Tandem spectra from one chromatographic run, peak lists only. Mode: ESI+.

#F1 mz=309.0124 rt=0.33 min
[95.051,259]  [100.995,494]  [106.058,300]  [117.919,276]  [117.990,294]  [118.092,276]  [119.042,253]  [128.995,353]  [132.108,282]  [133.859,353]  [136.076,259]  [155.002,276]  [173.014,717]  [181.066,253]  [182.081,417]  [182.125,376]  [191.026,681]  [201.007,335]  [209.034,264]  [219.020,999]  [220.022,288]  [221.032,529]  [238.038,276]  [239.040,294]  [243.174,259]  [250.159,270]  [261.052,329]  [269.060,270]

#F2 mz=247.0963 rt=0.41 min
[92.062,452]  [109.064,82]  [109.105,369]  [111.015,575]  [113.109,616]  [118.089,780]  [125.922,411]  [131.971,547]  [145.018,493]  [160.134,616]  [163.987,753]  [168.826,794]  [170.051,712]  [173.145,602]  [180.835,753]  [201.019,561]  [215.978,369]  [221.031,561]  [229.266,479]  [230.014,602]  [230.104,999]  [241.823,82]  [245.102,712]

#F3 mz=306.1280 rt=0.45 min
[102.060,484]  [112.121,325]  [124.055,380]  [128.063,380]  [132.105,619]  [143.014,365]  [147.083,753]  [148.909,333]  [155.113,325]  [157.132,357]  [160.833,357]  [166.094,428]  [168.999,373]  [173.128,389]  [175.075,729]  [175.853,341]  [184.125,539]  [201.118,396]  [202.132,452]  [215.055,341]  [219.136,619]  [220.936,460]  [229.121,468]  [261.997,373]  [262.855,357]  [287.187,412]  [288.155,999]  [289.126,365]

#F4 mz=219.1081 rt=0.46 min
[84.042,219]  [95.062,140]  [112.049,298]  [130.012,185]  [132.101,225]  [142.125,230]  [156.036,219]  [158.091,275]  [173.124,163]  [173.143,270]  [176.121,477]  [176.936,213]  [177.013,230]  [177.124,208]  [192.995,213]  [202.115,258]  [209.056,230]  [217.103,999]

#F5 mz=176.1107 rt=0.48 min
[96.023,882]  [97.067,683]  [107.002,816]  [113.073,833]  [116.074,583]  [128.023,583]  [131.035,849]  [132.035,616]  [135.047,733]  [139.075,599]  [139.143,100]  [143.996,999]  [146.124,516]  [155.977,433]  [157.087,632]  [158.011,749]  [158.124,400]  [158.956,466]  [159.081,833]  [159.104,316]  [165.062,982]  [174.144,749]  [176.113,533]

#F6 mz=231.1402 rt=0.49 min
[98.121,54]  [114.951,405]  [116.072,774]  [131.001,270]  [159.991,288]  [176.976,378]  [183.147,189]  [184.066,594]  [184.180,108]  [188.146,396]  [190.968,306]  [207.910,351]  [207.967,324]  [208.947,243]  [208.976,360]  [211.058,360]  [216.057,369]  [221.132,306]  [227.089,351]  [229.155,999]  [229.218,639]

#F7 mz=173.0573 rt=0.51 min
[106.991,283]  [111.080,716]  [112.032,999]  [113.966,616]  [118.984,216]  [126.056,633]  [127.086,683]  [132.006,599]  [135.943,616]  [150.018,599]  [154.136,766]  [157.112,882]  [158.004,383]  [171.046,566]

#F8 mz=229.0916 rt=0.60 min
[78.093,711]  [100.936,466]  [118.088,999]  [128.943,455]  [129.969,378]  [135.114,422]  [142.959,388]  [145.933,388]  [151.043,311]  [158.963,522]  [164.916,566]  [179.975,378]  [183.113,733]  [209.002,300]  [210.082,411]  [211.113,600]  [217.041,466]  [226.838,255]  [227.099,466]  [227.237,400]  [229.091,266]

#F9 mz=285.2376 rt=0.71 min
[103.076,373]  [109.105,363]  [117.095,454]  [121.103,474]  [125.097,999]  [135.123,454]  [137.138,404]  [140.151,424]  [141.062,646]  [145.121,424]  [149.132,393]  [153.021,535]  [160.966,384]  [171.143,535]  [179.191,555]  [181.154,464]  [183.112,384]  [186.039,373]  [192.884,474]  [201.052,454]  [202.998,404]  [223.101,515]  [225.079,454]  [246.034,373]  [247.243,373]  [265.037,505]  [265.257,424]  [268.280,545]

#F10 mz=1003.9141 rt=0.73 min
[86.109,333]  [173.145,136]  [177.058,280]  [196.103,295]  [197.969,45]  [332.086,114]  [521.176,288]  [617.872,242]  [680.232,166]  [702.980,166]  [763.903,182]  [788.010,303]  [805.060,272]  [817.422,166]  [866.468,272]  [888.893,257]  [894.044,272]  [924.926,166]  [939.111,204]  [943.985,999]  [944.049,182]  [944.997,363]

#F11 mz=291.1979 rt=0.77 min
[95.900,209]  [97.965,164]  [102.100,217]  [138.929,172]  [142.126,352]  [158.128,221]  [158.885,90]  [160.135,999]  [182.084,131]  [200.077,213]  [219.171,147]  [229.064,147]  [251.103,127]  [252.016,180]  [255.108,143]  [258.127,184]  [259.065,180]  [273.227,258]  [289.217,119]

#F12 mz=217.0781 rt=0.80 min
[80.918,955]  [155.066,999]  [164.837,825]  [174.991,782]  [198.039,586]  [215.010,543]

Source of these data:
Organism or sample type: Homo sapiens
Instrument: maXis
Preparation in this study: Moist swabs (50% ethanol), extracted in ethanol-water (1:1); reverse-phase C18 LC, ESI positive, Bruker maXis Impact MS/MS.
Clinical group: healthy
Method: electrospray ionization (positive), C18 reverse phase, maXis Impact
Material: skin swab
Extract: ethanol-water (1:1)
Dataset: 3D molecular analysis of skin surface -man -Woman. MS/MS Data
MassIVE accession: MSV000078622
